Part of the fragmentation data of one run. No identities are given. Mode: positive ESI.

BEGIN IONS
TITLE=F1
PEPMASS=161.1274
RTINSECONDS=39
161.1297 999
161.1262 737
116.0683 211
105.0036 51
101.9924 51
101.9724 51
98.9743 51
97.0468 51
72.0823 525
70.0669 103
56.0537 51
END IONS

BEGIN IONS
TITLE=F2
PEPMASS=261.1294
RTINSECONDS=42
261.1278 999
186.1493 28
178.9094 28
178.0524 28
173.0765 28
156.0361 28
155.1268 28
147.0741 28
127.0781 28
126.1163 28
98.9787 28
67.0570 28
59.0635 28
59.0494 28
END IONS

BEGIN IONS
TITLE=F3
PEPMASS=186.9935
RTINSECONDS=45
186.9945 999
145.9333 109
145.0982 223
104.9979 277
104.9935 223
104.9906 331
88.0235 109
END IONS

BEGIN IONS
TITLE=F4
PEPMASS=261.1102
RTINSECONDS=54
261.1137 523
261.1068 999
200.9655 85
200.9455 42
200.9255 42
189.1722 42
187.0696 42
99.0853 42
59.0633 42
END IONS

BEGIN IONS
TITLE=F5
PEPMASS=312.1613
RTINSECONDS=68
312.1629 999
295.2585 755
295.2536 487
295.2269 487
295.1783 244
294.2348 244
277.2179 487
263.2324 999
227.0677 487
165.1614 487
END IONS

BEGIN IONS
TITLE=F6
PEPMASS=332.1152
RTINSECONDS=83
332.1103 302
315.1030 174
315.0930 217
315.0879 391
297.0894 132
297.0797 302
281.0420 132
223.0744 217
223.0701 434
223.0659 523
223.0617 999
223.0575 650
223.0533 302
207.0278 85
END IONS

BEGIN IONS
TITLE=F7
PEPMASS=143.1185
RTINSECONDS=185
143.1172 999
111.0043 123
102.0895 123
101.1055 374
101.0742 123
101.0103 251
84.0840 313
84.0775 190
82.9979 123
END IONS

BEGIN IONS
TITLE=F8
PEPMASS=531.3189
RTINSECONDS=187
531.3256 702
531.3159 999
473.1118 49
470.2611 49
455.2863 49
184.0695 49
END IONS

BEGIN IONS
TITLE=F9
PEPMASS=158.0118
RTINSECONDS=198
158.0121 950
140.0024 51
116.0669 51
113.9864 51
98.9801 459
98.9758 999
98.9505 54
97.9929 133
97.9873 51
54.9894 51
END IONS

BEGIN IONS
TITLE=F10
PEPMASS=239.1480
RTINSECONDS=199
239.1489 999
221.1663 81
197.0848 81
177.1070 126
155.0491 81
133.0850 166
133.0801 81
89.0591 126
84.0800 81
END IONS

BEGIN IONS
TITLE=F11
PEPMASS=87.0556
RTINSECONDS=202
87.0572 999
87.0546 726
69.0359 43
59.0678 43
59.0526 87
56.0590 43
END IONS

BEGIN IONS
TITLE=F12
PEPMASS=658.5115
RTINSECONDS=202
658.5088 999
599.0508 61
598.1866 61
597.1849 61
596.8742 61
534.8572 61
504.3671 61
495.1882 61
482.3410 61
447.3640 61
183.2230 61
104.1036 61
89.0632 61
59.0624 61
END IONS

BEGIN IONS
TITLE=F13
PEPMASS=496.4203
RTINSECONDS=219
479.4041 436
479.3948 999
479.3886 718
479.3669 281
285.2716 281
283.1683 281
184.0731 281
END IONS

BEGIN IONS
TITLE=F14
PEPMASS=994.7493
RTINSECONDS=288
994.7524 819
994.7435 999
932.7523 35
923.9487 35
912.2870 35
911.8517 35
910.7385 35
902.5193 35
874.1750 35
872.9556 35
872.8220 35
872.7385 35
831.1514 35
826.7703 35
END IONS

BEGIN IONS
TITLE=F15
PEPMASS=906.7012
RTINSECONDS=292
906.7086 542
906.7001 999
889.6738 80
847.0345 40
846.6645 40
845.0948 40
844.9551 40
844.8607 40
844.6923 40
818.7413 40
133.0786 40
END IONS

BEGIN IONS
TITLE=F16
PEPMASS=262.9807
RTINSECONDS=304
262.9782 999
161.0977 51
159.0794 51
137.1301 51
132.1416 51
105.0298 103
104.9908 103
60.0667 51
END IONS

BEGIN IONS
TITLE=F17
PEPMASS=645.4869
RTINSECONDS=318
645.4922 999
645.4850 994
645.4778 888
628.5291 50
627.7642 50
627.4881 50
615.3616 50
601.9175 50
601.8517 50
601.8135 50
585.9238 50
584.0341 50
240.9396 50
END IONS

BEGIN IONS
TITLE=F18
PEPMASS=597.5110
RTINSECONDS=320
597.5092 999
580.4950 90
580.4780 119
580.4711 58
END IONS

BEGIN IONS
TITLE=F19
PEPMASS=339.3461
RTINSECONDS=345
339.3434 999
322.3118 89
221.1475 89
59.0590 44
END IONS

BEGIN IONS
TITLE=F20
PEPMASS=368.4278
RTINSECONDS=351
368.4331 731
368.4277 999
324.9522 89
279.1782 89
268.1698 89
268.1282 89
266.1560 89
59.0774 89
59.0578 89
END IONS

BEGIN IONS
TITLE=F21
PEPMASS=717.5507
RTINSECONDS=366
717.5597 554
717.5483 999
699.5303 109
613.9053 109
463.3342 163
463.3189 163
END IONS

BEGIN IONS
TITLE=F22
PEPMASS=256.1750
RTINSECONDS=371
256.1786 366
256.1718 464
239.1970 65
239.1577 333
239.1511 999
239.1468 731
239.1424 536
214.1482 65
196.9203 131
195.9203 65
177.1108 65
133.0850 131
127.0843 65
END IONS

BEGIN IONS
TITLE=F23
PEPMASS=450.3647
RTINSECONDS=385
450.3658 999
60.0699 244
60.0611 122
59.0797 244
59.0666 865
59.0612 865
END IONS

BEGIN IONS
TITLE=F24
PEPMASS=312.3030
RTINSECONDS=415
295.2633 999
295.2584 999
263.2370 999
263.2324 803
263.2255 392
245.2242 607
225.1831 392
167.1429 392
59.0656 196
END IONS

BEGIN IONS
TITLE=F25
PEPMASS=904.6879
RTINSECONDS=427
904.6905 999
904.6777 870
860.5110 64
844.6281 64
842.7690 64
842.7075 64
813.9630 64
812.9032 64
221.1330 64
END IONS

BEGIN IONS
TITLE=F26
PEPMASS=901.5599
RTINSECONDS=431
901.5643 999
884.5613 280
884.5445 422
884.5319 280
884.5235 610
884.4983 234
624.5082 513
END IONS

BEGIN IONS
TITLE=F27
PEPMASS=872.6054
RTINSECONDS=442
872.6054 645
872.5971 999
813.7329 49
811.3567 49
810.8698 49
810.7893 49
810.7169 49
788.6505 49
784.8578 49
781.5719 97
781.5285 49
621.9407 49
186.0760 49
184.0750 49
END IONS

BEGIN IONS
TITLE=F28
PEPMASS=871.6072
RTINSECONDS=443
871.6078 999
871.5995 871
841.5054 39
827.9937 37
END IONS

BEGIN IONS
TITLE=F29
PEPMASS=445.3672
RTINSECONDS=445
445.3696 753
445.3636 999
427.3521 121
307.2964 81
307.2915 81
289.2872 81
193.0828 62
139.0725 62
135.1220 62
59.0677 81
59.0612 62
END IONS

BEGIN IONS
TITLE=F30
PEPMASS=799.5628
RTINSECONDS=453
799.5632 977
799.5512 999
725.4985 74
59.0667 35
END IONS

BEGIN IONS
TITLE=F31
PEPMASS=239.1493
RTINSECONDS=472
239.1489 999
224.0966 38
221.1285 38
211.1031 38
204.1065 38
197.0869 75
180.9826 116
179.9861 75
135.0794 75
133.0867 229
89.0592 75
END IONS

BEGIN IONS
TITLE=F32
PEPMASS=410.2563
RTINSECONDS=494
410.2588 898
410.2531 999
342.1808 470
341.1883 281
341.1805 516
341.1727 470
319.1915 143
END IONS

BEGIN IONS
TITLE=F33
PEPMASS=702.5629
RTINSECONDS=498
702.5643 667
702.5568 999
640.6741 40
604.5418 40
184.0656 80
104.1152 40
59.0667 40
END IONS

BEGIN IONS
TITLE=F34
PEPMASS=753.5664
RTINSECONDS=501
753.5729 999
753.5613 500
722.6663 44
722.3397 44
722.2827 44
701.2348 44
700.7933 44
700.6475 44
129.8341 44
END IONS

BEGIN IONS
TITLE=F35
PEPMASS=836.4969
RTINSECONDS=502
836.5038 856
836.4875 999
778.5641 189
756.5851 235
756.5696 235
756.5385 516
756.5269 235
END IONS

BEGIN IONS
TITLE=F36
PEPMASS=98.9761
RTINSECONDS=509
98.9782 596
98.9754 999
98.9726 647
80.9725 49
72.0448 47
58.0728 47
58.0685 73
56.9744 23
56.9701 49
54.9934 96
54.9871 96
END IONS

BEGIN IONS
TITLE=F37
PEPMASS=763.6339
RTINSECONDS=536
763.6434 544
763.6317 663
706.5383 184
706.5195 137
705.6147 168
705.6035 500
705.5959 759
705.5772 925
705.5697 999
705.5509 284
704.5755 159
704.5642 159
END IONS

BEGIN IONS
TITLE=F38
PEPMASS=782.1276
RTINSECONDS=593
767.5914 999
767.5640 644
END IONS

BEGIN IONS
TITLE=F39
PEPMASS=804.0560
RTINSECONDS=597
804.0599 827
804.0519 999
746.5919 413
746.5803 712
746.5687 655
746.5571 649
746.5417 706
END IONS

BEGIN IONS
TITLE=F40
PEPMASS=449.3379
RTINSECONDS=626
449.3358 999
59.0680 179
59.0637 292
END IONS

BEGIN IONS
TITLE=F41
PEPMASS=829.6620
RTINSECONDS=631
829.6595 554
829.6514 999
771.6320 223
771.6202 500
771.6045 500
771.5966 608
771.5809 223
END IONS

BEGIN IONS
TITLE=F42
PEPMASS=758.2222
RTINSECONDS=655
758.2149 999
734.5728 508
184.0773 508
END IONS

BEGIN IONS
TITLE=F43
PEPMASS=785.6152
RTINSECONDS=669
785.6265 808
785.6186 999
785.6107 496
184.0717 99
END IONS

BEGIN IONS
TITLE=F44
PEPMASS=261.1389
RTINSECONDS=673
261.1417 999
201.1284 122
200.9681 122
187.1301 122
185.0658 122
179.0967 122
177.1582 122
173.1251 122
163.0495 122
144.9284 122
135.1159 122
130.0098 122
102.9625 122
58.9845 122
END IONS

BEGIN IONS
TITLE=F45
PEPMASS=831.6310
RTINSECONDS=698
831.6392 935
831.6310 999
831.6188 830
820.6096 106
771.8131 53
771.5305 53
769.9615 53
297.9838 53
END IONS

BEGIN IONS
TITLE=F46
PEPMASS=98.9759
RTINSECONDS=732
98.9757 999
98.9729 757
81.0388 22
80.9714 47
71.0686 47
58.0751 22
58.0697 22
55.0009 22
54.9935 136
54.9872 91
END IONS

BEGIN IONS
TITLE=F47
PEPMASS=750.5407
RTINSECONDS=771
750.5454 528
750.5377 999
739.4697 67
655.5996 32
634.7067 32
626.9529 32
621.0201 32
604.9049 32
594.8350 32
589.5195 32
529.1859 32
164.0155 32
161.1349 32
57.0758 32
END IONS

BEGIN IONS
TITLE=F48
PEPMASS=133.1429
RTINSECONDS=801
133.1437 999
105.0789 51
91.0933 51
91.0771 51
88.0248 103
87.1059 103
87.0980 263
87.0901 51
86.0961 51
74.0909 51
73.0934 51
73.0885 51
69.0769 51
59.0688 51
END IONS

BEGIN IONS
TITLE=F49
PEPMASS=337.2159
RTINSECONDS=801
337.2200 759
337.2148 999
254.1653 93
59.0634 671
58.8876 46
END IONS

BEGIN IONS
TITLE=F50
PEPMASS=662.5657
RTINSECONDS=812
662.5715 999
662.5641 722
662.5569 608
645.5706 223
645.5418 168
627.5264 168
363.2847 109
339.2830 109
END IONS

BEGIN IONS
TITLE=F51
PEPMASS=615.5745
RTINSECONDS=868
615.5814 427
615.5744 572
615.5674 999
598.5484 103
580.5521 268
580.5418 248
580.5282 328
580.5146 123
341.3079 103
314.2852 143
313.2716 123
END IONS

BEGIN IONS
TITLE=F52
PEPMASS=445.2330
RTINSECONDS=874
445.2341 999
429.0934 211
429.0817 103
428.3795 160
341.0072 103
59.0731 103
59.0677 160
59.0611 211
END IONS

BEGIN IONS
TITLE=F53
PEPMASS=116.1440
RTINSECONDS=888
116.1442 999
74.0993 169
72.0809 7
END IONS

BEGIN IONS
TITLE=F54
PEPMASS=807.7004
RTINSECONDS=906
807.7075 933
807.6955 999
59.0685 120
END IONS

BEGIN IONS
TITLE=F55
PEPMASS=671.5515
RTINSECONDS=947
671.5585 999
671.5511 650
671.5438 402
589.4539 49
589.1692 49
586.3125 49
88.1201 49
59.0622 49
END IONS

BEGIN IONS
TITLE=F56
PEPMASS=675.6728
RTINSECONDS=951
675.6808 526
675.6735 999
369.3666 379
369.3611 614
369.3476 937
369.3421 705
END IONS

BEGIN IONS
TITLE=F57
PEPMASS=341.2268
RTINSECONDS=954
341.2248 999
256.1602 115
237.0775 115
179.0280 115
59.0697 235
59.0643 115
59.0599 178
END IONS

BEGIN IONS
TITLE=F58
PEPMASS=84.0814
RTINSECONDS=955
84.0852 725
84.0800 999
84.0775 607
56.0559 54
END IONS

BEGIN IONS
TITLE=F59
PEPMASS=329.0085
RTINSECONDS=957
329.0086 999
253.0013 366
250.9984 366
176.9880 178
174.9955 366
174.9880 366
98.9837 633
END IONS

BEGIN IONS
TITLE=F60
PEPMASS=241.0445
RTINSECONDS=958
241.0442 679
182.9911 226
181.9795 271
181.0278 409
181.0221 999
163.9954 226
140.0001 315
139.9935 226
END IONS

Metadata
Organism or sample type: Homo sapiens
Preparation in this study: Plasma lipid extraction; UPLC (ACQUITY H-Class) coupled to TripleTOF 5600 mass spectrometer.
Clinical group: healthy control
Material: plasma
Title: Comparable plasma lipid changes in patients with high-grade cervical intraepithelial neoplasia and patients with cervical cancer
